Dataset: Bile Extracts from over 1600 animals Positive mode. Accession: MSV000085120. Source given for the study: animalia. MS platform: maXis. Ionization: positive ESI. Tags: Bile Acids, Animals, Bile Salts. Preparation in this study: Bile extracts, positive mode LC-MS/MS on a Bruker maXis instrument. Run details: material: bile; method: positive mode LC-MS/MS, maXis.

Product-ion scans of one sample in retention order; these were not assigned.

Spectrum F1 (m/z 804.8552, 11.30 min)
mz,intensity
158.964,27
226.949,100
270.982,6
294.913,9
294.937,11
326.957,5
362.926,32
404.909,6
430.895,21
498.900,7

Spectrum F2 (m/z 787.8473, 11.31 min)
mz,intensity
158.962,14
176.066,12
184.073,26
200.951,14
226.952,100
227.948,10
243.947,25
270.976,16
310.916,12
362.925,12

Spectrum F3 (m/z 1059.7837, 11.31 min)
mz,intensity
158.966,18
200.953,9
226.952,100
362.925,25
379.905,9
380.953,9
430.917,21
447.905,15
498.893,14
566.888,8

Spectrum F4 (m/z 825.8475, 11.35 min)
mz,intensity
135.004,6
158.954,8
200.936,9
216.926,16
226.952,100
270.999,6
297.984,6
350.877,6
430.905,11
596.811,6

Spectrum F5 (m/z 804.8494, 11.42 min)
mz,intensity
158.960,12
226.952,100
294.930,14
325.985,5
362.924,30
430.908,16
465.223,6
474.946,5
498.890,6
702.870,5

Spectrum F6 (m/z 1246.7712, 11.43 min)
mz,intensity
158.960,12
226.951,100
362.921,39
430.909,65
498.902,58
566.894,44
634.877,44
702.864,33
770.845,17
838.849,25

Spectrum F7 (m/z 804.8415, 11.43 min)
mz,intensity
158.962,13
200.956,11
226.948,100
227.953,13
294.938,21
362.923,28
430.917,18
498.907,13
670.611,15
671.624,11

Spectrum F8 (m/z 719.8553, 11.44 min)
mz,intensity
134.998,15
158.966,17
176.071,6
226.955,100
243.941,11
244.977,8
270.972,7
311.002,6
312.043,11
663.448,7

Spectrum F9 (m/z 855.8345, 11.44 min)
mz,intensity
158.968,9
226.952,100
243.942,18
270.982,11
294.908,13
294.936,15
311.924,11
362.923,17
378.916,11
430.914,13

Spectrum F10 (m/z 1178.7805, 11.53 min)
mz,intensity
158.963,13
226.952,59
362.921,39
430.916,100
498.882,50
566.888,68
634.875,31
702.863,30
770.816,15
770.860,16

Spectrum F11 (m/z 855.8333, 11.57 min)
mz,intensity
158.963,20
200.948,12
226.949,100
243.942,17
270.977,22
294.942,11
311.927,10
312.042,10
362.919,15
447.903,16

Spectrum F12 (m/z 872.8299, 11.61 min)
mz,intensity
158.966,17
226.900,8
226.954,100
270.969,8
294.941,5
362.919,36
430.924,21
498.906,10
566.890,9
634.871,8

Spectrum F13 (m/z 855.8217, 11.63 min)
mz,intensity
158.970,20
226.911,19
226.948,100
243.941,34
270.976,14
312.039,17
362.902,14
362.930,15
379.918,17
447.903,12

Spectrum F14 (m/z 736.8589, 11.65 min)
mz,intensity
158.964,26
200.951,5
226.952,100
294.939,14
362.928,25
430.899,13
430.932,9
498.891,5
670.609,10
671.595,7

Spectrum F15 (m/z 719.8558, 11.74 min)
mz,intensity
158.964,29
175.948,10
176.069,19
200.954,11
226.913,12
226.950,100
243.943,21
244.940,7
294.928,9
314.986,8

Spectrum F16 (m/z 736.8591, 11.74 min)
mz,intensity
158.965,43
226.902,6
226.953,100
227.958,6
258.964,5
270.967,9
294.939,10
362.927,23
430.924,15
670.613,6

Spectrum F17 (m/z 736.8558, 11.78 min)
mz,intensity
158.962,22
226.951,100
258.967,3
294.938,5
329.242,6
362.930,22
430.824,3
430.917,10
431.889,3
702.866,4

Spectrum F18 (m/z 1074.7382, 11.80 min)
mz,intensity
134.999,12
158.966,19
226.953,100
294.931,12
362.925,46
430.874,12
430.912,38
498.875,14
566.896,17
702.855,12

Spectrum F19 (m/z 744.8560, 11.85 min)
mz,intensity
158.963,11
200.954,51
226.950,37
265.968,9
269.990,9
270.978,100
336.925,25
338.970,10
362.923,13
406.961,11

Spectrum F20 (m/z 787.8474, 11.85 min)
mz,intensity
158.966,21
175.951,7
176.065,10
184.072,12
200.949,9
226.953,100
243.944,25
294.939,7
312.055,7
379.911,8

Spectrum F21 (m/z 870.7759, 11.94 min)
mz,intensity
158.965,12
226.953,100
227.961,8
256.967,8
294.932,7
362.931,29
430.916,17
498.914,8
566.901,7
634.865,6

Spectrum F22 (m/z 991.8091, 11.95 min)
mz,intensity
158.964,11
226.953,100
243.942,14
270.975,14
336.928,11
362.909,29
379.912,24
430.915,32
447.895,16
515.874,11

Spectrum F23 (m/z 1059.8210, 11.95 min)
mz,intensity
226.952,100
243.941,9
270.979,9
294.946,8
311.928,9
362.926,25
430.911,22
447.902,13
448.929,8
515.893,7

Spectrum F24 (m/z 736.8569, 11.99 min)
mz,intensity
158.963,11
226.949,100
227.954,5
260.948,4
294.942,11
362.925,25
379.891,4
397.113,4
430.861,7
430.914,12

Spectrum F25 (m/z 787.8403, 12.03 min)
mz,intensity
158.965,39
200.949,21
226.916,25
226.951,100
243.942,33
244.976,12
294.931,12
312.051,13
362.926,17
447.894,13

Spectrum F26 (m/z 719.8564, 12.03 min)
mz,intensity
158.959,34
176.066,10
200.952,14
226.953,100
227.959,8
242.954,9
243.941,24
311.923,11
312.043,8
362.930,14

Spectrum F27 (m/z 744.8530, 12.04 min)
mz,intensity
135.005,13
158.969,10
200.951,63
226.952,60
270.979,100
336.928,48
362.923,14
404.917,25
406.949,13
472.899,16

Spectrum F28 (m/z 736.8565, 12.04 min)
mz,intensity
158.965,18
226.949,100
243.936,4
270.981,5
294.939,12
311.920,3
325.966,3
362.926,24
430.907,25
498.895,5

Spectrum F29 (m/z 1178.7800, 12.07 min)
mz,intensity
226.950,100
294.933,15
362.926,48
430.915,98
498.905,70
566.812,11
566.876,42
634.875,20
702.835,19
770.859,15

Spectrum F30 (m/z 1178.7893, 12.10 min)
mz,intensity
158.965,14
226.950,100
294.939,13
362.918,35
430.918,50
498.902,35
566.840,16
566.882,39
634.859,18
702.863,22

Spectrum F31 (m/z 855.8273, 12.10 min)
mz,intensity
158.964,15
200.958,14
226.951,100
228.955,8
243.932,10
294.936,22
362.929,20
379.911,14
430.900,19
447.880,10

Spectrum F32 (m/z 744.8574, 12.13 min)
mz,intensity
135.003,12
158.965,8
200.953,100
202.995,4
216.924,7
226.950,32
252.870,4
270.976,25
336.920,17
404.900,4

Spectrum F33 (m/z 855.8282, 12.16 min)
mz,intensity
158.964,24
200.953,16
226.951,100
243.946,23
294.943,10
310.911,13
362.924,16
379.911,13
430.919,15
447.898,19

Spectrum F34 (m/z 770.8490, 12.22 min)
mz,intensity
158.963,20
184.068,2
200.952,3
226.950,100
227.952,4
294.935,5
362.924,15
430.907,6

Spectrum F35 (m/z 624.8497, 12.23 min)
mz,intensity
158.964,46
200.949,40
216.921,60
218.916,11
226.950,100
336.927,16
362.929,8
540.003,8
622.027,55
623.032,12

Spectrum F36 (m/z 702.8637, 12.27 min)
mz,intensity
158.964,22
226.950,100
227.953,3
294.935,4
362.924,11
430.911,5

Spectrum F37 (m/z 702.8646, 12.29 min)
mz,intensity
158.934,2
158.964,26
184.078,3
226.951,100
227.946,3
294.937,4
362.922,13
430.881,2
430.916,5

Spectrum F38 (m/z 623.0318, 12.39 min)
mz,intensity
331.957,16
393.970,21
413.977,17
455.988,25
475.988,23
477.988,38
540.006,100
541.007,15
558.019,33
623.033,75

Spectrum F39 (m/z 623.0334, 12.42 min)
mz,intensity
331.949,13
351.962,12
393.969,16
413.974,13
455.988,22
475.989,24
477.983,36
540.005,97
558.015,37
623.033,100

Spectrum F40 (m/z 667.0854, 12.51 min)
mz,intensity
250.944,5
280.948,4
338.855,6
363.044,5
539.983,6
557.981,5
597.978,5
621.963,19
622.021,100
623.022,11

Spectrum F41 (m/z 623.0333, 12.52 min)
mz,intensity
393.966,22
413.976,14
415.973,16
455.990,21
475.991,20
477.987,42
540.006,100
541.011,14
558.022,41
623.033,96

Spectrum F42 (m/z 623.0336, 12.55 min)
mz,intensity
393.969,23
413.974,14
415.972,15
455.985,20
475.992,23
477.988,41
540.007,100
541.014,13
558.014,25
623.032,83

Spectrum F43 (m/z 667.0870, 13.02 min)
mz,intensity
350.904,6
366.933,6
393.955,8
475.997,5
477.978,6
520.836,5
540.022,7
621.953,14
622.031,100
623.029,17

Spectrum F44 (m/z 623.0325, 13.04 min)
mz,intensity
331.954,12
393.970,20
413.972,14
415.970,12
455.985,19
475.993,21
477.988,39
540.007,100
558.017,29
623.033,90

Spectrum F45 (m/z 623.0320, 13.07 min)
mz,intensity
331.955,12
393.970,22
413.977,16
415.974,15
455.989,23
475.996,22
477.989,38
540.006,100
558.018,35
623.031,82

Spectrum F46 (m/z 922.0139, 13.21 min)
mz,intensity
329.058,6
677.974,6
750.346,5
922.015,100

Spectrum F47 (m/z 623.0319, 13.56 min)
mz,intensity
331.954,12
393.966,21
413.980,14
415.972,19
455.986,17
475.995,24
477.990,45
540.006,97
558.017,32
623.031,100

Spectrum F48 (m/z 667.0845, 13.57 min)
mz,intensity
477.986,13
539.968,6
540.011,19
541.033,6
622.039,100
622.903,7
623.017,15
623.051,12

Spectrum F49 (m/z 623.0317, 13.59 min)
mz,intensity
393.971,28
413.977,14
415.971,13
455.988,21
475.993,24
477.988,36
540.006,98
541.010,13
558.016,34
623.030,100

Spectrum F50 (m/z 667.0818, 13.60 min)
mz,intensity
350.817,4
403.276,5
477.989,9
540.006,12
601.993,5
621.923,9
622.026,100
623.032,13
624.045,6

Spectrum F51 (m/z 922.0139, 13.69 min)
mz,intensity
382.115,5
507.824,5
922.009,100
